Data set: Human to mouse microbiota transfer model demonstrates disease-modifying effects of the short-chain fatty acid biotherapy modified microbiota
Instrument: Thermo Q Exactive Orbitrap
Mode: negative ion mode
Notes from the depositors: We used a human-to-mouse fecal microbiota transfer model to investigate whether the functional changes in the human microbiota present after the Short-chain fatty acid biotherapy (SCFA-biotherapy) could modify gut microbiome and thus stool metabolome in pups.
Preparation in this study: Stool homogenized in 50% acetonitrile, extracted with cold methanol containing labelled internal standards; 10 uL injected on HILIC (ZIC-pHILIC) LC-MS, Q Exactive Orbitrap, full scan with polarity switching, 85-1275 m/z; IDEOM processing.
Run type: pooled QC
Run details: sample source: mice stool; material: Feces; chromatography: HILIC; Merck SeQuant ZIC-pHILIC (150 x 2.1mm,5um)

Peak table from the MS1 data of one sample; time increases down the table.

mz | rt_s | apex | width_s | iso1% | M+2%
159.535 | 626 | 4.6e5 | 21 | - | -
263.023 | 626 | 3.7e5 | 25 | - | -
291.018 | 626 | 3.5e5 | 13 | - | -
474.161 | 626 | 3.2e5 | 10 | - | -
250.073 | 626 | 3.1e5 | 8 | - | -
383.070 | 627 | 1.1e6 | 14 | 45 | -
134.049 | 627 | 9.7e5 | 21 | - | -
363.141 | 627 | 7.8e5 | 22 | - | -
277.039 | 627 | 6.0e5 | 15 | - | -
321.082 | 627 | 4.9e5 | 40 | - | -
480.171 | 627 | 3.9e5 | 28 | - | -
282.097 | 627 | 3.1e5 | 45 | - | -
288.056 | 627 | 2.6e5 | 17 | - | -
194.046 | 628 | 1.9e6 | 17 | - | -
173.057 | 628 | 1.8e6 | 24 | - | -
230.067 | 628 | 9.7e5 | 37 | - | -
417.151 | 628 | 6.3e5 | 16 | - | -
365.154 | 628 | 5.8e5 | 17 | - | -
278.096 | 628 | 5.6e5 | 33 | - | -
205.080 | 628 | 2.8e5 | 7 | - | -
327.094 | 628 | 2.8e5 | 9 | - | -
216.060 | 628 | 2.8e5 | 5 | - | -
205.035 | 629 | 1.2e6 | 30 | - | -
265.068 | 629 | 5.3e5 | 23 | - | -
141.056 | 629 | 4.2e5 | 21 | - | -
294.099 | 629 | 4.1e5 | 5 | - | -
351.156 | 629 | 3.6e5 | 26 | - | -
213.077 | 629 | 3.5e5 | 30 | - | -
129.056 | 629 | 3.5e5 | 28 | - | -
549.112 | 629 | 3.5e5 | 12 | - | -
294.084 | 629 | 3.1e5 | 19 | - | -
202.103 | 630 | 1.4e6 | 13 | - | -
191.013 | 630 | 6.9e5 | 13 | - | -
287.103 | 630 | 6.8e5 | 13 | - | -
199.098 | 630 | 6.2e5 | 46 | - | -
478.112 | 630 | 4.4e5 | 13 | - | -
508.166 | 630 | 3.8e5 | 33 | - | -
116.072 | 630 | 3.3e5 | 42 | - | -
348.129 | 630 | 2.8e5 | 10 | - | -
317.086 | 630 | 2.7e5 | 14 | - | -
396.189 | 630 | 1.6e6 | 16 | 27 | -
157.051 | 630 | 1.1e6 | 28 | - | -
127.040 | 630 | 1.1e6 | 39 | - | -
155.035 | 630 | 9.3e5 | 21 | - | -
387.141 | 630 | 8.0e5 | 17 | - | -
777.264 | 630 | 5.2e5 | 15 | - | -
274.047 | 630 | 4.9e5 | 10 | - | -
355.082 | 630 | 3.7e5 | 6 | - | -
136.040 | 630 | 3.5e5 | 8 | - | -
328.152 | 630 | 3.3e5 | 13 | - | -
329.086 | 630 | 3.1e5 | 9 | - | -
184.061 | 631 | 2.8e6 | 18 | - | -
283.094 | 631 | 2.4e6 | 16 | 15 | -
455.178 | 631 | 8.3e5 | 17 | - | -
191.020 | 631 | 6.2e5 | 21 | - | -
399.083 | 631 | 5.9e5 | 12 | - | -
301.105 | 631 | 5.5e5 | 22 | - | -
229.108 | 631 | 5.4e5 | 11 | - | -
230.114 | 631 | 5.3e5 | 62 | - | -
286.055 | 631 | 4.5e5 | 26 | - | -
441.103 | 631 | 4.4e5 | 6 | - | -
129.039 | 631 | 4.3e5 | 24 | - | -
279.098 | 631 | 3.9e5 | 11 | - | -
388.124 | 631 | 3.8e5 | 11 | - | -
307.049 | 631 | 3.8e5 | 15 | - | -
251.056 | 631 | 3.5e5 | 22 | - | -
303.120 | 631 | 2.7e5 | 34 | - | -
527.159 | 631 | 2.7e5 | 6 | - | -
224.054 | 632 | 2.7e6 | 27 | 12 | -
204.051 | 632 | 2.3e6 | 16 | - | -
181.572 | 632 | 9.0e5 | 11 | - | -
173.046 | 632 | 8.5e5 | 19 | - | -
342.131 | 632 | 7.5e5 | 33 | - | -
227.039 | 632 | 6.3e5 | 15 | - | -
288.083 | 632 | 4.9e5 | 11 | - | -
432.150 | 632 | 4.5e5 | 29 | - | -
245.078 | 632 | 3.8e5 | 19 | - | -
429.198 | 632 | 3.7e5 | 5 | - | -
318.120 | 632 | 3.5e5 | 11 | - | -
213.041 | 632 | 3.4e5 | 37 | - | -
234.098 | 632 | 3.2e5 | 5 | - | -
314.088 | 632 | 3.2e5 | 13 | - | -
165.003 | 632 | 3.0e5 | 15 | - | -
352.104 | 632 | 2.9e5 | 6 | - | -
233.010 | 632 | 2.8e5 | 7 | - | -
201.051 | 633 | 8.2e5 | 14 | - | -
314.155 | 633 | 7.9e5 | 13 | - | -
180.053 | 633 | 6.9e5 | 13 | - | -
180.044 | 633 | 6.2e5 | 24 | - | -
117.019 | 633 | 4.0e5 | 29 | - | -
266.067 | 633 | 2.9e5 | 10 | - | -
370.060 | 634 | 1.4e6 | 15 | 24 | -
366.140 | 634 | 1.2e6 | 15 | - | -
364.125 | 634 | 5.4e5 | 22 | - | -
186.041 | 634 | 4.6e5 | 30 | - | -
490.156 | 634 | 4.0e5 | 22 | - | -
207.992 | 634 | 2.9e5 | 9 | - | -
361.114 | 635 | 2.1e6 | 16 | 21 | -
537.124 | 635 | 1.6e6 | 39 | 33 | -
526.177 | 635 | 1.5e6 | 16 | - | -
331.013 | 635 | 1.1e6 | 16 | - | -
87.009 | 635 | 7.1e5 | 15 | - | -
368.146 | 635 | 5.8e5 | 24 | - | -
427.133 | 635 | 5.6e5 | 12 | - | -
230.103 | 635 | 5.1e5 | 37 | - | -
162.049 | 635 | 4.6e5 | 29 | - | -
295.104 | 635 | 4.3e5 | 20 | - | -
184.968 | 635 | 3.1e5 | 12 | - | -
122.025 | 635 | 2.9e5 | 14 | - | -
391.125 | 635 | 2.7e5 | 7 | - | -
227.104 | 635 | 2.7e5 | 4 | - | -
202.036 | 636 | 1.4e6 | 20 | - | -
278.124 | 636 | 1.2e6 | 26 | - | -
407.130 | 636 | 1.1e6 | 15 | - | -
345.080 | 636 | 5.9e5 | 17 | - | -
150.056 | 636 | 4.4e5 | 17 | - | -
213.032 | 636 | 4.3e5 | 28 | - | -
434.129 | 636 | 4.2e5 | 9 | - | -
268.045 | 636 | 4.1e5 | 28 | - | -
476.086 | 636 | 3.4e5 | 15 | - | -
217.082 | 636 | 3.1e5 | 7 | - | -
298.106 | 636 | 3.0e5 | 7 | - | -
94.981 | 637 | 2.1e6 | 296 | - | -
181.087 | 637 | 1.5e6 | 38 | - | -
268.059 | 637 | 9.9e5 | 15 | - | -
304.103 | 637 | 7.6e5 | 89 | - | -
218.112 | 637 | 5.1e5 | 19 | - | -
464.135 | 637 | 4.3e5 | 13 | - | -
172.025 | 637 | 3.2e5 | 8 | - | -
227.066 | 637 | 3.0e5 | 6 | - | -
108.045 | 637 | 2.9e5 | 6 | - | -
215.103 | 637 | 2.7e5 | 6 | - | -
185.057 | 638 | 9.9e5 | 26 | - | -
330.167 | 638 | 7.8e5 | 33 | - | -
413.164 | 638 | 5.0e5 | 12 | - | -
138.020 | 638 | 3.4e5 | 10 | - | -
99.045 | 638 | 3.0e5 | 6 | - | -
174.041 | 638 | 2.9e5 | 6 | - | -
421.134 | 638 | 2.8e5 | 5 | - | -
167.002 | 639 | 2.7e6 | 13 | - | -
100.986 | 639 | 2.5e6 | 134 | - | -
243.124 | 639 | 2.1e6 | 13 | - | -
120.050 | 639 | 1.2e6 | 36 | - | -
162.077 | 639 | 1.1e6 | 22 | - | -
114.019 | 639 | 8.1e5 | 20 | - | -
103.040 | 639 | 3.7e5 | 39 | - | -
206.081 | 640 | 2.3e6 | 6 | - | -
149.045 | 640 | 1.8e6 | 19 | - | -
238.072 | 640 | 1.5e6 | 19 | - | -
595.130 | 640 | 1.4e6 | 28 | - | -
243.018 | 640 | 1.2e6 | 55 | - | -
306.119 | 640 | 8.9e5 | 17 | - | -
173.093 | 640 | 8.0e5 | 22 | - | -
365.135 | 640 | 7.6e5 | 27 | - | -
221.012 | 640 | 7.6e5 | 13 | - | -
341.147 | 640 | 2.6e6 | 25 | - | -
418.081 | 640 | 5.8e5 | 9 | - | -
184.033 | 640 | 3.3e5 | 15 | - | -
297.062 | 641 | 1.3e6 | 20 | - | -
530.151 | 641 | 1.3e6 | 14 | - | -
579.146 | 641 | 6.7e5 | 11 | - | -
197.056 | 641 | 5.5e5 | 17 | - | -
213.041 | 641 | 4.1e5 | 8 | - | -
164.065 | 642 | 2.3e6 | 29 | - | -
339.072 | 642 | 9.5e5 | 19 | - | -
141.030 | 642 | 5.1e5 | 12 | - | -
373.172 | 642 | 4.6e5 | 5 | - | -
283.068 | 642 | 4.0e5 | 9 | - | -
112.040 | 642 | 3.2e5 | 7 | - | -
237.061 | 643 | 1.1e6 | 16 | - | -
142.543 | 643 | 1.1e6 | 14 | - | -
259.046 | 643 | 6.3e5 | 17 | - | -
180.066 | 643 | 6.3e5 | 18 | - | -
136.040 | 643 | 4.9e5 | 15 | - | -
266.103 | 643 | 4.2e5 | 7 | - | -
337.140 | 643 | 3.4e5 | 12 | - | -
150.079 | 644 | 2.0e6 | 13 | 27 | -
303.072 | 644 | 1.4e6 | 14 | - | -
325.114 | 644 | 9.9e5 | 13 | - | -
258.061 | 644 | 9.1e5 | 28 | - | -
463.088 | 644 | 7.1e5 | 20 | - | -
217.036 | 644 | 6.2e5 | 13 | - | -
169.018 | 644 | 5.8e5 | 15 | - | -
259.094 | 644 | 4.9e5 | 17 | - | -
124.016 | 644 | 4.0e5 | 8 | - | -
108.045 | 644 | 3.6e5 | 20 | - | -
288.109 | 645 | 1.4e6 | 43 | - | -
237.099 | 645 | 1.2e6 | 40 | - | -
389.156 | 645 | 1.0e6 | 30 | - | -
224.093 | 645 | 8.4e5 | 22 | - | -
403.123 | 645 | 7.5e5 | 22 | - | -
157.062 | 645 | 6.7e5 | 19 | - | -
368.098 | 645 | 6.3e5 | 23 | - | -
342.149 | 645 | 5.1e5 | 21 | - | -
177.077 | 645 | 4.8e5 | 37 | - | -
297.036 | 645 | 4.1e5 | 21 | - | -
188.056 | 645 | 3.7e5 | 10 | - | -
223.082 | 645 | 3.5e5 | 5 | - | -
151.040 | 646 | 1.8e6 | 16 | - | -
215.082 | 646 | 1.7e6 | 15 | - | -
